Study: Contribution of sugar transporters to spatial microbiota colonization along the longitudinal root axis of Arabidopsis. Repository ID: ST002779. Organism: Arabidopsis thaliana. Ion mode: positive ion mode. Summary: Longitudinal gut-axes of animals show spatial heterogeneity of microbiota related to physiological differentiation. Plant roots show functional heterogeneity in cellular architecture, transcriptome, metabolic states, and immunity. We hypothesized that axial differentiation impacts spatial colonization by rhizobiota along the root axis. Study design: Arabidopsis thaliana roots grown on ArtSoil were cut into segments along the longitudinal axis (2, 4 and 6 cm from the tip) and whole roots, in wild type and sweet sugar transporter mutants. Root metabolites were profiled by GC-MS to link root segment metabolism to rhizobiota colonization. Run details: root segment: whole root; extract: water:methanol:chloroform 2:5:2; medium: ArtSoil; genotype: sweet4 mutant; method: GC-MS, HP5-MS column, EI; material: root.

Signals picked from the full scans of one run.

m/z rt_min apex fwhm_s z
267.0 19.46 2.4e3 2 -
221.0 19.51 4.1e3 2 -
219.1 19.51 3.8e3 2 -
355.1 19.51 2.5e3 2 -
142.0 19.51 2.1e3 2 -
218.1 19.51 1.0e4 2 -
246.1 19.51 7.7e3 2 1
232.1 19.51 6.4e3 2 1
345.2 19.51 3.1e3 2 -
128.0 19.51 2.8e3 2 -
260.1 19.51 2.6e3 2 -
373.2 19.51 2.4e3 2 -
157.1 19.51 2.0e3 3 -
295.0 19.51 2.0e3 2 1
283.0 19.51 1.9e3 3 -
273.1 19.52 2.6e3 2 -
132.0 19.58 4.3e3 2 -
117.0 19.59 7.6e3 2 1
397.3 19.59 5.1e3 2 1
145.0 19.59 3.2e3 2 -
204.1 19.67 9.3e3 2 -
227.1 19.76 3.1e3 2 -
204.0 19.76 7.0e3 2 -
361.1 19.76 2.9e3 2 1
129.1 19.77 7.5e3 6 -
332.0 19.77 2.1e3 2 -
319.1 19.80 2.0e3 2 -
61.0 19.95 3.3e3 2 -
139.0 19.96 9.2e3 2 -
256.1 19.96 5.6e3 2 -
67.0 19.96 4.0e3 3 -
140.0 19.96 3.5e3 2 -
162.0 19.96 2.6e3 2 -
301.1 19.96 2.1e3 2 -
163.0 19.96 1.7e4 2 1
173.0 19.96 1.7e4 2 1
81.0 19.96 1.6e4 2 1
175.0 19.96 1.6e4 2 1
102.1 19.96 1.6e4 2 -
303.1 19.96 1.5e4 2 -
109.0 19.96 1.5e4 2 1
141.0 19.96 1.4e4 2 -
127.0 19.96 1.4e4 3 -
201.1 19.96 1.4e4 2 -
116.0 19.96 1.3e4 2 -
89.0 19.96 1.3e4 2 1
318.2 19.96 1.3e4 2 -
242.1 19.96 1.1e4 2 -
156.1 19.96 1.1e4 2 -
153.0 19.96 1.1e4 2 -
202.0 19.96 1.0e4 2 -
161.0 19.96 1.0e4 2 -
181.1 19.96 9.9e3 2 -
304.2 19.96 9.9e3 2 -
187.0 19.96 8.9e3 2 -
275.1 19.96 8.1e3 2 1
263.1 19.96 7.9e3 2 1
151.0 19.96 7.8e3 2 1
185.0 19.96 7.8e3 2 1
374.2 19.96 7.4e3 2 -
228.1 19.96 7.4e3 2 -
167.1 19.96 7.3e3 2 -
85.0 19.96 6.3e3 2 -
111.0 19.96 6.2e3 2 -
83.0 19.96 5.8e3 2 -
269.0 19.96 4.9e3 2 -
154.0 19.96 4.6e3 2 -
97.0 19.96 4.4e3 2 -
114.0 19.96 4.1e3 2 -
379.1 19.96 3.8e3 2 1
329.0 19.96 3.3e3 2 -
381.1 19.96 3.0e3 2 1
311.0 19.96 3.0e3 2 1
213.0 19.96 2.8e3 2 -
459.0 19.96 2.5e3 2 -
211.0 19.96 2.1e3 3 -
250.9 19.96 2.1e3 2 -
68.0 19.96 1.9e3 2 -
113.0 19.96 1.6e4 2 -
255.1 19.96 1.4e4 2 -
265.1 19.96 1.4e4 2 1
115.0 19.96 1.3e4 2 -
464.3 19.96 1.0e4 2 -
463.2 19.96 1.0e4 2 -
279.1 19.96 1.0e4 2 -
335.1 19.96 9.1e3 2 1
277.1 19.96 8.8e3 2 -
359.1 19.96 8.3e3 2 -
373.1 19.96 8.0e3 2 -
433.2 19.96 7.5e3 2 1
467.2 19.96 7.1e3 2 1
99.0 19.96 6.8e3 2 -
87.0 19.96 6.4e3 2 -
377.2 19.96 6.4e3 2 -
339.0 19.96 5.6e3 2 -
465.2 19.96 5.3e3 2 -
278.1 19.96 5.2e3 2 -
290.1 19.96 4.5e3 2 -
310.1 19.96 4.2e3 2 -
88.0 19.96 4.0e3 2 -
375.2 19.96 4.0e3 2 -
182.1 19.96 3.9e3 2 -
287.1 19.96 3.7e3 2 -
481.3 19.96 3.6e3 2 1
466.2 19.96 3.2e3 2 -
393.2 19.96 3.0e3 2 -
378.1 19.96 3.0e3 2 -
421.2 19.96 3.0e3 2 -
400.0 19.96 2.8e3 2 -
449.2 19.96 2.8e3 2 -
125.0 19.96 2.7e3 2 -
288.1 19.96 2.7e3 2 -
405.1 19.96 2.6e3 2 -
285.0 19.96 2.6e3 3 -
195.0 19.96 2.3e3 2 -
340.0 19.96 2.2e3 2 -
384.9 19.96 2.0e3 2 -
369.1 19.97 1.7e4 2 1
267.0 19.97 1.4e4 2 1
415.1 19.97 1.4e4 2 1
289.1 19.97 1.2e4 2 -
401.0 19.97 1.2e4 2 1
327.0 19.97 1.1e4 2 1
343.1 19.97 8.6e3 2 1
505.2 19.97 8.2e3 2 1
399.0 19.97 5.5e3 2 -
280.1 19.97 4.5e3 2 -
417.0 19.97 4.3e3 2 1
475.1 19.97 4.2e3 2 1
461.0 19.97 3.9e3 2 1
239.0 19.97 3.7e3 2 -
577.2 19.97 2.5e3 2 -
330.0 19.97 2.4e3 2 -
353.0 19.97 2.3e3 2 -
535.0 19.97 2.3e3 2 -
315.1 19.97 2.1e3 3 -
225.0 19.97 2.1e3 2 -
325.0 19.97 7.6e3 2 1
489.1 19.97 3.8e3 2 -
413.1 19.97 2.8e3 2 -
490.1 19.97 2.1e3 2 -
197.0 19.98 1.3e4 2 1
284.1 20.00 6.3e3 2 -
98.0 20.01 3.3e3 2 -
201.1 20.02 8.2e3 2 -
313.2 20.02 6.1e3 2 1
213.1 20.02 4.6e3 2 -
111.1 20.02 4.5e3 2 -
71.1 20.02 3.9e3 2 -
70.0 20.02 2.6e3 2 -
139.1 20.02 2.5e3 2 -
82.0 20.02 2.3e3 2 -
297.2 20.02 2.3e3 2 -
112.1 20.02 2.2e3 2 -
329.2 20.02 5.6e3 2 1
83.1 20.02 4.0e3 2 -
95.0 20.02 3.0e3 2 -
84.0 20.02 2.6e3 2 -
469.3 20.02 2.3e3 1 1
417.2 20.02 2.0e3 2 -
154.0 20.10 2.1e3 2 -
131.0 20.10 1.2e4 2 -
213.1 20.10 5.4e3 2 1
145.0 20.10 5.1e3 2 -
159.0 20.10 4.4e3 2 -
143.0 20.10 4.1e3 2 -
70.0 20.10 3.8e3 2 -
139.1 20.10 3.6e3 2 -
172.0 20.10 3.3e3 2 -
113.1 20.10 3.2e3 2 -
246.1 20.10 3.0e3 2 -
228.1 20.10 2.5e3 2 -
215.0 20.10 2.2e3 3 -
201.1 20.11 1.1e4 2 -
313.2 20.11 9.3e3 2 1
117.0 20.11 8.1e3 3 1
329.2 20.11 7.4e3 2 1
83.1 20.11 6.1e3 2 -
71.1 20.11 5.6e3 2 -
97.1 20.11 5.1e3 2 -
247.1 20.11 4.3e3 2 1
98.0 20.11 4.2e3 2 -
95.1 20.11 4.2e3 2 -
231.1 20.11 3.4e3 2 -
173.0 20.11 3.3e3 2 -
229.1 20.11 3.2e3 2 -
157.0 20.11 3.1e3 2 -
84.1 20.11 2.7e3 2 -
81.1 20.11 2.7e3 4 -
82.1 20.11 2.6e3 2 -
171.0 20.11 2.2e3 2 -
206.1 20.11 1.9e3 4 -
129.0 20.11 1.0e4 3 -
132.0 20.11 5.0e3 2 -
112.1 20.11 3.5e3 2 -
91.0 20.11 3.2e3 3 -
202.1 20.11 2.9e3 2 -
469.4 20.11 2.8e3 2 1
297.2 20.11 2.5e3 2 -
99.1 20.11 2.4e3 3 -
